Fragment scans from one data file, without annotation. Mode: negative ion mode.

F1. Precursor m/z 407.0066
mass | 59.0099 | 78.9545 | 96.9683 | 136.9602 | 159.0308 | 160.0373 | 160.0444 | 189.0291 | 301.0593 | 311.1724 | 316.8507 | 319.0673 | 347.0338 | 363.0665
RA | 999 | 468 | 112 | 90 | 67 | 45 | 45 | 45 | 153 | 513 | 45 | 176 | 161 | 112

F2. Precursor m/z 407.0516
mass | 59.0088 | 160.0428 | 257.0691 | 275.0797 | 277.0611 | 301.0598 | 311.1754 | 319.0703 | 363.0591
RA | 353 | 58 | 51 | 35 | 44 | 385 | 26 | 999 | 290

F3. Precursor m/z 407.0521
mass | 59.0110 | 100.9811 | 160.0428 | 198.9494 | 211.0409 | 301.0596 | 319.0776 | 344.9281 | 363.0508 | 363.0668
RA | 663 | 31 | 93 | 31 | 31 | 232 | 999 | 31 | 31 | 124

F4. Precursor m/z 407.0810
mass | 59.0109 | 61.9833 | 73.0263 | 96.9559 | 265.1370 | 267.1465 | 293.1732 | 309.1808 | 311.1675 | 311.2293 | 311.2541 | 311.2937 | 311.3110
RA | 683 | 39 | 39 | 646 | 77 | 39 | 39 | 39 | 999 | 39 | 39 | 154 | 77

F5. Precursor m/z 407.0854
mass | 59.0100 | 72.0050 | 78.9559 | 115.0132 | 136.9606 | 144.0378 | 160.0378 | 174.9431 | 214.9399 | 301.0675 | 311.1659 | 319.0732 | 363.0596 | 388.9332
RA | 999 | 60 | 279 | 155 | 147 | 72 | 107 | 135 | 231 | 111 | 354 | 231 | 84 | 72

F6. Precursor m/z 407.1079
mass | 44.9939 | 59.0099 | 61.9811 | 61.9844 | 89.0202 | 135.0280 | 144.0442 | 145.0445 | 155.0242 | 156.0303 | 188.0333 | 224.0704 | 225.0649 | 311.1727
RA | 28 | 999 | 28 | 28 | 28 | 186 | 120 | 42 | 71 | 42 | 71 | 42 | 242 | 125

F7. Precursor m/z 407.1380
mass | 59.0100 | 61.9845 | 83.0288 | 119.0273 | 137.0410 | 141.0094 | 167.0564 | 183.0154 | 189.0315 | 213.0352 | 311.1707 | 347.1131 | 363.0834
RA | 999 | 180 | 91 | 91 | 91 | 91 | 180 | 91 | 91 | 91 | 271 | 180 | 180

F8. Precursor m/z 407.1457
mass | 44.9949 | 59.0099 | 61.9844 | 103.0514 | 119.0410 | 120.9791 | 125.0356 | 147.0401 | 165.0529 | 185.0670 | 191.0504 | 255.2344 | 311.1678 | 311.2891
RA | 21 | 999 | 52 | 21 | 21 | 21 | 21 | 212 | 695 | 31 | 77 | 68 | 228 | 42

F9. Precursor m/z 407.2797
mass | 59.0112 | 61.9846 | 135.0268 | 173.0427 | 204.0303 | 226.0096 | 267.0697 | 291.9841 | 311.1613 | 311.1910 | 319.0711 | 343.2585 | 345.2785 | 407.2823
RA | 794 | 21 | 31 | 42 | 21 | 21 | 21 | 21 | 52 | 21 | 31 | 21 | 31 | 999

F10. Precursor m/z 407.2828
mass | 44.9929 | 45.9874 | 59.0098 | 60.9898 | 61.9854 | 73.0238 | 85.0258 | 96.9558 | 269.2441 | 283.2648 | 284.2645 | 285.2778 | 311.1697 | 311.2910
RA | 23 | 23 | 553 | 23 | 187 | 23 | 23 | 45 | 152 | 45 | 45 | 45 | 476 | 999

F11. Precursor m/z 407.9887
mass | 59.0122 | 60.0123 | 61.9813 | 87.9685 | 89.9667 | 101.0095 | 123.9463 | 140.9713 | 142.9706 | 164.0005 | 164.0113 | 193.9708 | 195.9729 | 246.9693
RA | 999 | 112 | 112 | 448 | 224 | 112 | 448 | 952 | 224 | 336 | 112 | 336 | 224 | 112

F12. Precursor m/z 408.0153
mass | 59.0099 | 78.9557 | 112.9280 | 158.9194 | 160.0374 | 167.0397 | 231.9680 | 250.1205 | 294.0700 | 294.0820 | 302.0656 | 312.1682 | 320.0706 | 328.0565
RA | 557 | 403 | 135 | 135 | 135 | 269 | 135 | 135 | 403 | 269 | 269 | 269 | 403 | 999

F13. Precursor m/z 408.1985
mass | 59.0120 | 61.9866 | 73.0384 | 130.0821 | 143.1129 | 187.1071
RA | 44 | 36 | 27 | 92 | 36 | 999

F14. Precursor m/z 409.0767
mass | 59.0098 | 61.9833 | 68.9917 | 72.0060 | 78.9569 | 96.9697 | 112.9831 | 133.0366 | 136.9552 | 154.9682 | 158.9193 | 193.0295 | 216.9432 | 311.1006
RA | 999 | 61 | 243 | 61 | 299 | 122 | 497 | 61 | 61 | 61 | 61 | 122 | 122 | 122

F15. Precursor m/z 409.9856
mass | 59.0087 | 61.9810 | 61.9887 | 70.9444 | 87.9655 | 89.9664 | 106.9151 | 123.9427 | 125.9422 | 140.9723 | 142.9700 | 144.9699 | 193.9739 | 195.9741
RA | 353 | 176 | 353 | 176 | 353 | 353 | 176 | 176 | 353 | 696 | 872 | 696 | 353 | 999

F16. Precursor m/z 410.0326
mass | 45.9933 | 59.0121 | 60.0143 | 61.9856 | 111.0115 | 112.9788 | 134.0420 | 137.0277 | 165.9574 | 166.0495 | 230.0982
RA | 48 | 191 | 96 | 999 | 48 | 48 | 48 | 48 | 96 | 48 | 48

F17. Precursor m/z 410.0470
mass | 59.0108 | 68.9903 | 88.0365 | 88.0457 | 124.0362 | 134.0398 | 186.1195 | 228.1307 | 233.9225 | 272.1198 | 328.0481 | 350.2211
RA | 418 | 105 | 314 | 105 | 105 | 209 | 105 | 105 | 105 | 999 | 662 | 105

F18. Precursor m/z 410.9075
mass | 59.0099 | 78.9582 | 96.9656 | 138.9807 | 174.9483 | 194.9818 | 224.9722 | 296.9885 | 302.8563 | 374.9002
RA | 496 | 496 | 999 | 251 | 251 | 496 | 251 | 251 | 251 | 251

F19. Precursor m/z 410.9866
mass | 59.0109 | 141.0142 | 164.9717 | 246.9752 | 297.0851 | 315.0951
RA | 280 | 666 | 146 | 999 | 49 | 146

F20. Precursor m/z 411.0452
mass | 42.9971 | 59.0088 | 78.9545 | 96.9698 | 120.9698 | 125.0339 | 133.0091 | 138.9856 | 176.9918 | 194.9054 | 195.0053 | 198.9533 | 236.9802 | 321.0454
RA | 74 | 292 | 440 | 74 | 74 | 366 | 292 | 892 | 148 | 148 | 740 | 579 | 571 | 999

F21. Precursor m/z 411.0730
mass | 59.0110 | 116.0446 | 160.0394 | 161.0456 | 162.0424 | 162.0496 | 204.0300 | 205.0292 | 206.0369 | 220.0191
RA | 162 | 41 | 999 | 340 | 162 | 121 | 597 | 202 | 312 | 41

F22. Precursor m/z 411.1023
mass | 59.0111 | 111.0205 | 193.0611 | 195.0508 | 198.9517
RA | 309 | 39 | 59 | 999 | 39

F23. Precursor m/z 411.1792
mass | 41.9956 | 59.0121 | 61.9833 | 61.9878 | 89.0215 | 121.9935 | 150.0513 | 154.0215 | 161.0490 | 164.9989 | 193.0433 | 194.0427 | 197.0306 | 374.8379
RA | 191 | 887 | 105 | 50 | 999 | 50 | 105 | 436 | 76 | 76 | 76 | 649 | 732 | 76

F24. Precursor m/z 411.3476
mass | 59.0121 | 61.9833 | 69.0349 | 83.0454 | 96.9560 | 99.0030 | 113.0161 | 127.0201 | 129.0139 | 194.0407 | 255.2277 | 311.1703 | 326.1867 | 411.3515
RA | 506 | 506 | 506 | 506 | 253 | 253 | 253 | 253 | 253 | 253 | 999 | 253 | 760 | 506

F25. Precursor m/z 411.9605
mass | 59.0099 | 60.0143 | 61.9856 | 88.0368 | 130.0471 | 188.0007 | 188.0103 | 190.0376 | 201.0806 | 227.0690 | 240.9144 | 258.9125 | 280.9113 | 297.0662
RA | 749 | 250 | 250 | 749 | 749 | 250 | 250 | 500 | 250 | 500 | 500 | 999 | 749 | 250

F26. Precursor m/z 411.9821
mass | 59.0110 | 60.0132 | 61.9833 | 89.9665 | 92.9248 | 142.9753 | 144.9668 | 164.0738 | 172.0047 | 195.9705 | 197.9632 | 250.9712 | 258.0709 | 320.0909
RA | 760 | 253 | 253 | 253 | 253 | 999 | 506 | 253 | 253 | 253 | 506 | 253 | 253 | 253

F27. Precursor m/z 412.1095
mass | 59.0099 | 71.0071 | 83.0070 | 89.0215 | 101.0219 | 119.0317 | 191.0173 | 191.0251 | 209.9924 | 258.9144
RA | 999 | 38 | 38 | 370 | 359 | 700 | 75 | 38 | 38 | 38

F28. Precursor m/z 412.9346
mass | 78.9557 | 138.9228 | 148.9602 | 156.9341 | 158.9194 | 166.9726 | 174.9446 | 208.9265 | 226.9399 | 244.9487 | 278.9299 | 288.8939
RA | 443 | 25 | 638 | 999 | 29 | 57 | 57 | 111 | 786 | 112 | 21 | 30

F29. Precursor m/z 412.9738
mass | 59.0110 | 78.9545 | 96.9643 | 104.0351 | 148.9603 | 154.9736 | 156.9377 | 166.9727 | 180.9050 | 184.0016 | 208.9326 | 226.9400 | 307.9292 | 331.0699
RA | 999 | 503 | 503 | 128 | 255 | 128 | 383 | 128 | 128 | 128 | 128 | 383 | 503 | 128

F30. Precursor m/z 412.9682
mass | 58.0246 | 59.0109 | 92.0194 | 135.0295 | 147.0450 | 158.0609 | 164.0754 | 172.9626 | 206.0786 | 207.0788 | 258.9187 | 283.0830 | 298.9644 | 318.8867
RA | 84 | 741 | 84 | 999 | 169 | 84 | 253 | 84 | 417 | 84 | 746 | 84 | 84 | 169
